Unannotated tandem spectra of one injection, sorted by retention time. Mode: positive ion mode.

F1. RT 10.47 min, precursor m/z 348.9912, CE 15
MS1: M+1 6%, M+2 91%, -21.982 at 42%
mz,intensity
59.023,44
87.054,29
87.058,100
114.026,33
115.051,44
143.081,75
149.101,52
165.061,58
174.128,31
197.224,62
207.012,29
217.837,29
265.145,29
271.956,73
291.275,52
348.995,46

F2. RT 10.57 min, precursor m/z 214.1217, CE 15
mz,intensity
55.067,71
75.030,100
77.032,26
79.047,32
81.947,31
92.934,25
96.954,51
97.068,62
101.993,100
102.998,26
110.063,29
111.038,28
117.065,52
117.097,31
130.070,33
131.922,28
134.064,57
134.969,34
136.115,26
137.002,31
138.059,38
139.889,26
148.026,25
152.013,38
155.079,41
163.046,31
177.077,79
181.015,34
186.168,34
190.987,44
194.834,43
203.953,57
205.233,28
209.191,54
210.247,30
210.843,49

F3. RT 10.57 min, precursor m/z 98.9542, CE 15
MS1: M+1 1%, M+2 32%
mz,intensity
96.349,100

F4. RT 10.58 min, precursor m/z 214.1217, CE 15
mz,intensity
72.931,18
101.994,100
117.064,36
125.896,15
128.056,21
145.092,39
161.124,16
171.071,17
171.111,24
171.990,28
172.980,15
173.089,30
189.062,32
196.074,33
199.066,28
199.090,22
199.105,50
203.034,16

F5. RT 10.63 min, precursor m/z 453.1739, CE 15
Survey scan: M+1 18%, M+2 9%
mz,intensity
55.083,9
66.038,7
71.073,8
108.847,7
114.886,7
165.969,8
179.111,7
196.010,7
196.236,7
209.058,11
209.766,9
211.215,10
243.018,10
243.042,9
247.746,11
261.076,13
268.335,13
295.231,7
297.153,13
314.358,11
328.858,11
338.151,9
347.358,9
355.791,7
367.215,8
374.742,8
375.133,7
375.716,8
400.752,8
401.475,9
404.120,9
415.948,7
421.788,12
432.420,8
439.283,7
453.172,100

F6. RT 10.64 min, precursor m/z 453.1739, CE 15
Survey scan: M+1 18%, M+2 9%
mz,intensity
246.230,6
258.979,7
263.222,7
268.166,7
273.341,7
295.718,5
310.959,4
335.189,6
370.027,5
373.042,3
373.874,4
382.954,5
422.394,4
443.329,6
445.114,4
447.676,5
453.175,100

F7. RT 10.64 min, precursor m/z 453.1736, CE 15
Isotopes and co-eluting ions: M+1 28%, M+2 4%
mz,intensity
58.975,4
87.005,5
89.125,4
123.136,5
131.029,11
131.079,5
133.971,7
167.006,4
171.900,4
177.060,4
190.995,5
192.205,4
202.804,10
209.218,5
215.175,4
236.733,5
249.755,4
259.951,4
290.333,4
301.793,7
302.757,7
304.014,7
304.292,4
307.293,4
322.208,4
329.344,7
350.240,7
354.767,5
381.185,4
411.895,4
412.239,5
416.342,4
428.426,5
437.513,7
442.477,7
453.176,100

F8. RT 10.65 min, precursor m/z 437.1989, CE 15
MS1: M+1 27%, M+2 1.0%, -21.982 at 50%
mz,intensity
112.018,1
119.885,1
133.060,2
133.977,1
138.983,1
159.075,1
164.135,3
183.058,1
218.069,1
257.218,3
258.744,1
263.930,1
271.781,1
278.050,1
283.237,1
293.127,1
303.122,3
306.814,1
315.157,1
320.902,1
351.351,1
354.141,1
355.225,1
412.223,1
412.782,1
417.239,1
437.198,100

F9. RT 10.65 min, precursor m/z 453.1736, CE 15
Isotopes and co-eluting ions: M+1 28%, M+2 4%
mz,intensity
89.995,2
172.858,5
198.975,3
225.157,3
255.170,2
259.748,2
269.108,7
297.116,2
301.783,2
309.273,2
352.179,3
353.981,3
365.799,3
369.215,2
373.236,3
377.172,2
407.470,2
413.191,2
426.339,5
434.815,4
446.951,3
453.176,100

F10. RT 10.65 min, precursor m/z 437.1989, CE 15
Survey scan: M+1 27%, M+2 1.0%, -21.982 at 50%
mz,intensity
95.065,1
169.023,1
180.954,1
201.028,1
204.927,3
257.896,1
259.096,1
271.113,1
271.793,1
275.791,2
305.267,1
308.022,1
337.133,2
355.229,2
356.190,1
374.217,1
387.832,1
398.205,1
401.739,2
402.998,1
437.197,100

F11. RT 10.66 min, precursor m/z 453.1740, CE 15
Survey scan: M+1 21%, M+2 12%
mz,intensity
56.067,4
70.971,4
81.063,6
95.915,4
100.963,8
113.895,5
117.153,5
127.957,5
147.137,4
168.920,7
189.245,9
190.054,4
205.197,7
211.904,6
218.216,6
254.947,4
268.238,4
287.027,4
291.339,4
307.722,10
352.662,4
373.879,11
377.819,7
395.780,4
396.820,7
398.789,6
400.219,4
400.661,6
409.281,7
409.887,6
413.271,5
414.449,4
426.665,7
440.931,6
441.884,4
453.175,100

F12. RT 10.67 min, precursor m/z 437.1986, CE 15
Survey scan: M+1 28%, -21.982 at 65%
mz,intensity
93.936,2
105.066,3
140.026,2
148.834,2
156.888,1
176.959,2
179.960,2
184.068,2
195.867,3
217.125,1
235.224,3
239.088,1
239.748,3
254.933,6
265.181,3
271.106,2
273.119,3
281.955,2
289.051,3
301.191,2
303.121,2
316.752,2
340.189,4
350.032,2
359.264,2
379.018,1
391.289,3
396.803,9
399.324,2
399.333,3
402.361,2
422.268,2
423.361,4
425.413,2
434.691,4
437.200,100

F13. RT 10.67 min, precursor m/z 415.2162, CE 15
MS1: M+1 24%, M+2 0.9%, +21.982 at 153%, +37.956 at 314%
mz,intensity
83.042,5
91.046,30
93.063,5
103.047,4
105.126,6
119.078,100
120.082,16
150.119,4

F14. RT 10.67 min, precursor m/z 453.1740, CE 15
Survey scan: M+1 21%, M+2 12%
mz,intensity
105.062,10
139.000,3
156.982,2
217.026,3
223.118,4
229.828,3
234.800,2
263.792,3
264.079,2
296.817,6
297.026,3
313.346,2
360.267,5
382.288,3
390.165,2
401.706,3
402.781,2
409.277,4
413.267,2
431.787,2
441.698,2
449.456,2
453.175,100

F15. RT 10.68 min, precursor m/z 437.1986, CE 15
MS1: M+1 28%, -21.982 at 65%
mz,intensity
143.938,1
198.090,2
221.769,2
249.048,2
254.089,2
256.099,1
262.796,1
263.247,2
267.133,2
281.228,3
289.827,2
331.293,3
350.864,2
370.084,1
370.393,2
385.171,3
420.370,5
437.201,100

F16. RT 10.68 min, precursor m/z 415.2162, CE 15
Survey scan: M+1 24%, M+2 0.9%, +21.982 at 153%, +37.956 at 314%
mz,intensity
103.045,6
105.062,6
117.061,7
119.078,100
120.082,20
133.062,6
259.098,5
332.761,7
390.303,5

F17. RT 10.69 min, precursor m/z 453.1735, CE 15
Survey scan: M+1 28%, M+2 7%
mz,intensity
55.046,11
74.009,8
81.063,7
96.985,7
102.101,8
105.877,8
108.135,11
120.050,19
122.849,12
131.976,14
184.155,8
200.113,13
217.777,9
240.909,72
244.901,11
247.276,16
250.946,7
258.951,9
282.168,9
288.185,11
291.043,8
298.027,11
298.774,8
303.917,14
314.226,10
335.341,7
339.021,11
339.780,18
351.904,7
359.322,13
394.194,7
397.712,8
419.925,14
427.196,8
442.826,8
453.175,100

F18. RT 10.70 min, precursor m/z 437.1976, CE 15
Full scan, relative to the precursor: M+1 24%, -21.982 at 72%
mz,intensity
95.078,5
136.015,3
156.020,3
179.957,2
197.128,3
206.104,4
217.102,2
227.960,5
284.044,5
303.095,3
327.784,3
338.848,3
350.154,2
373.314,10
382.150,3
396.426,2
399.048,4
399.086,3
403.267,3
421.053,5
432.753,5
437.199,100

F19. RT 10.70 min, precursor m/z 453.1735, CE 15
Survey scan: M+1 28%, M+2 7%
mz,intensity
80.995,27
150.032,11
181.045,14
196.845,17
201.163,32
203.096,17
230.120,11
235.802,15
239.143,29
244.048,35
258.050,14
281.839,11
292.885,22
296.717,21
300.202,14
349.703,27
383.780,20
394.363,20
402.855,28
410.332,20
414.086,11
428.045,14
435.989,29
453.179,100

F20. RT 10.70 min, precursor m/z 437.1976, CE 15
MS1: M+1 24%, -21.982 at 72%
mz,intensity
143.081,12
201.860,6
202.045,6
203.080,10
237.047,7
253.031,5
267.117,13
291.178,5
303.765,8
317.055,6
349.762,12
384.322,15
430.528,9
437.191,61
437.203,100

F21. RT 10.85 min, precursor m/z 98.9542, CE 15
mz,intensity
64.512,80
65.764,70
70.255,100

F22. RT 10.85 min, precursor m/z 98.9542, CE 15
mz,intensity
65.551,100

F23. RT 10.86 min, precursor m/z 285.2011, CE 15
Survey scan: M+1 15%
mz,intensity
55.003,5
65.947,5
79.918,12
93.864,13
103.071,6
103.889,5
119.840,8
119.893,6
140.989,8
157.087,8
157.890,6
165.061,11
174.857,19
177.082,13
184.030,18
184.881,6
191.072,5
194.102,8
194.864,8
197.091,5
198.851,8
215.079,8
225.246,15
232.811,9
237.903,7
241.045,6
241.064,15
254.750,7
258.215,5
265.118,5
267.044,8
277.142,6
277.178,5
278.297,7
281.350,7
285.204,100

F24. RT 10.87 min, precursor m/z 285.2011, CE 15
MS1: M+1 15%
mz,intensity
74.930,3
81.063,9
100.950,4
115.956,5
127.048,4
134.988,4
135.086,3
136.988,4
142.059,4
157.082,3
172.856,5
174.108,3
184.111,7
184.880,7
191.992,8
195.075,4
197.128,4
202.850,6
209.865,4
213.154,4
215.174,8
216.827,4
227.080,4
241.024,5
241.060,4
241.069,18
255.062,6
270.304,4
271.156,5
271.228,5
285.203,100

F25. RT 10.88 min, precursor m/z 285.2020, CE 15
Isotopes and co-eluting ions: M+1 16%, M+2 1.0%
mz,intensity
57.073,8
71.964,9
73.883,11
95.063,8
102.002,9
104.050,12
104.961,8
105.066,14
107.080,9
122.987,9
128.950,8
149.872,11
157.005,16
157.092,11
157.995,14
160.015,9
160.809,10
166.062,12
187.108,14
195.026,8
197.035,24
198.044,8
204.846,25
224.115,15
227.096,8
227.142,8
239.779,8
243.059,8
246.873,11
249.953,9
250.946,10
251.091,9
254.247,15
258.294,8
262.839,11
285.203,100

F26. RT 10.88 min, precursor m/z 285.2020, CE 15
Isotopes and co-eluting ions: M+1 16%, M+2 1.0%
mz,intensity
111.884,7
120.972,4
129.066,5
131.079,6
131.122,14
132.879,6
140.867,6
152.052,11
152.057,8
157.087,10
158.091,9
158.908,8
160.904,6
171.074,6
174.853,6
179.029,6
181.964,4
185.036,8
186.171,4
202.128,10
204.098,19
209.045,14
215.888,5
217.883,9
225.026,6
225.032,10
227.050,6
233.960,13
240.923,12
241.063,15
251.050,6
267.086,9
269.068,7
269.100,8
269.147,6
285.200,100

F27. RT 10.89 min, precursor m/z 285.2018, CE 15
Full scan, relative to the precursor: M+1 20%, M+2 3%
mz,intensity
52.968,21
55.905,18
58.085,36
62.059,19
87.869,22
104.064,14
117.109,13
123.133,19
124.864,18
135.922,13
144.075,16
148.940,12
152.056,12
152.116,14
159.109,15
170.216,17
179.047,12
193.171,12
196.920,18
203.146,16
208.985,15
210.237,22
212.107,20
213.033,38
217.755,19
217.877,13
225.164,22
230.123,27
242.841,37
243.212,13
246.005,19
253.101,14
257.153,21
266.187,13
267.084,19
285.202,100

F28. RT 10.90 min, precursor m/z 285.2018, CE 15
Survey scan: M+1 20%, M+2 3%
mz,intensity
141.996,10
147.071,10
162.993,9
165.064,15
170.093,10
183.112,67
184.029,14
186.110,11
198.035,15
199.067,9
199.108,16
202.069,10
202.855,26
209.035,5
209.040,21
210.096,9
212.021,8
213.031,23
213.047,8
219.058,10
225.033,20
225.065,43
230.119,15
247.081,8
251.084,10
270.087,13
285.201,100

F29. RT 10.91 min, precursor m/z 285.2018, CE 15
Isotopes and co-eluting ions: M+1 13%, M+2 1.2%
mz,intensity
62.066,40
69.998,22
77.042,48
77.940,29
79.970,21
83.993,25
84.992,21
86.000,64
96.876,28
118.935,19
119.078,22
123.135,100
127.045,22
139.950,37
143.093,35
150.911,33
152.850,18
157.081,28
169.060,48
184.127,28
186.039,19
197.036,25
200.035,36
210.040,23
216.899,44
232.289,21
238.045,23
241.059,46
241.066,24
249.300,25
260.149,25
266.069,19
267.077,19
269.080,23
269.094,19
285.203,39

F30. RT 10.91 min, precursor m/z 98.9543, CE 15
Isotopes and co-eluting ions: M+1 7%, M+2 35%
mz,intensity
86.381,100

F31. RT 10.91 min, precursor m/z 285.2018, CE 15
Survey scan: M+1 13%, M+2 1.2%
mz,intensity
117.950,14
128.053,39
137.878,14
143.067,17
145.093,26
152.057,46
161.090,29
169.854,32
170.095,26
174.857,17
174.978,14
176.851,16
180.077,29
184.026,17
190.103,14
199.050,24
209.029,26
209.035,22
210.044,22
213.035,39
214.033,9
214.039,40
224.027,14
225.033,18
225.061,23
228.181,16
239.050,16
241.066,100
242.072,29
250.074,31
251.047,14
267.083,21
268.767,15
271.128,23
285.198,62

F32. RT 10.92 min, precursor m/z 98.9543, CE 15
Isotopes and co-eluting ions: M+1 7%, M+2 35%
mz,intensity
67.899,100

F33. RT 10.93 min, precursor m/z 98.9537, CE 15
mz,intensity
78.546,100

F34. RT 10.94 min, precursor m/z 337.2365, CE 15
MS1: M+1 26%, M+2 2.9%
mz,intensity
107.103,7
129.046,4
140.888,6
146.055,6
147.000,10
155.081,4
159.108,4
162.022,6
167.864,10
184.130,5
190.084,6
231.197,23
255.090,4
256.812,18
259.208,8
264.112,5
268.077,4
269.090,4
299.266,7
302.042,5
308.081,20
323.659,4
337.233,100

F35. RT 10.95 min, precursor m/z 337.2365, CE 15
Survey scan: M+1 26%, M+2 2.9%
mz,intensity
68.968,11
99.073,9
125.934,7
127.077,8
131.874,8
133.095,8
138.084,12
155.078,12
168.863,17
184.877,18
192.088,17
209.846,9
210.871,18
221.083,10
222.107,16
234.232,8
245.856,7
246.081,14
256.861,12
262.827,28
278.266,7
295.120,8
299.143,13
299.184,13
337.233,60
337.241,100

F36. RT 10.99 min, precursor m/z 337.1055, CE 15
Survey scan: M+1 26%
mz,intensity
51.076,18
85.024,17
91.081,17
96.081,26
103.138,24
109.037,49
110.981,36
111.073,34
112.090,17
118.097,100
121.096,17
144.088,17
150.876,20
164.869,26
170.971,27
176.058,20
180.084,19
180.863,24
202.200,38
203.112,36
210.961,23
214.877,27
220.274,17
250.285,33
258.013,18
260.200,19
264.318,23
267.079,20
268.213,26
278.829,35
282.726,29
283.278,17
305.764,59
317.977,19
324.094,25
331.911,39

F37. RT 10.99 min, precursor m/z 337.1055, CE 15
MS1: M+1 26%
mz,intensity
76.098,4
98.966,10
112.982,9
113.971,5
122.051,6
126.842,7
129.064,5
140.916,9
141.995,9
157.092,13
165.112,9
179.032,16
184.218,12
195.142,23
210.826,9
217.191,13
223.002,9
234.046,15
266.708,5
279.781,8
294.201,10
297.184,14
300.202,11
303.311,6
315.056,15
319.204,19
322.245,5
329.388,10
332.192,13
337.105,100

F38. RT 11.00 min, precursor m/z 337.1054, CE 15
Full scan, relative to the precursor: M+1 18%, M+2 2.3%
mz,intensity
52.999,11
60.021,4
77.940,6
81.083,3
108.901,5
128.988,5
142.034,4
148.019,5
153.123,5
168.044,3
169.175,4
180.083,4
188.096,5
193.247,6
197.905,4
205.831,4
210.751,6
213.122,3
219.085,4
223.092,5
241.912,4
250.875,5
250.921,4
253.099,5
254.902,4
256.788,6
270.937,8
277.216,5
288.188,6
289.061,5
296.034,4
296.329,5
323.947,4
327.202,6
334.297,4
337.105,100

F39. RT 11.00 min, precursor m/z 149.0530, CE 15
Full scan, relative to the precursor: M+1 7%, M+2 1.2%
mz,intensity
61.926,8
78.034,9
105.026,100
146.062,7
149.056,10

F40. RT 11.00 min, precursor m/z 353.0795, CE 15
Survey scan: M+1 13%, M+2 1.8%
mz,intensity
55.046,26
91.046,42
99.072,23
120.877,36
133.094,33
142.078,53
143.078,36
147.029,26
155.802,22
161.088,19
162.827,25
166.882,17
172.856,27
175.138,50
185.872,30
191.928,24
195.023,25
201.044,19
224.135,27
233.835,25
254.863,76
255.135,20
256.081,94
264.001,31
273.064,50
273.079,19
277.958,19
285.223,29
312.951,37
325.175,21
325.207,100
325.216,21

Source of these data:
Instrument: Waters SYNAPT G2-S
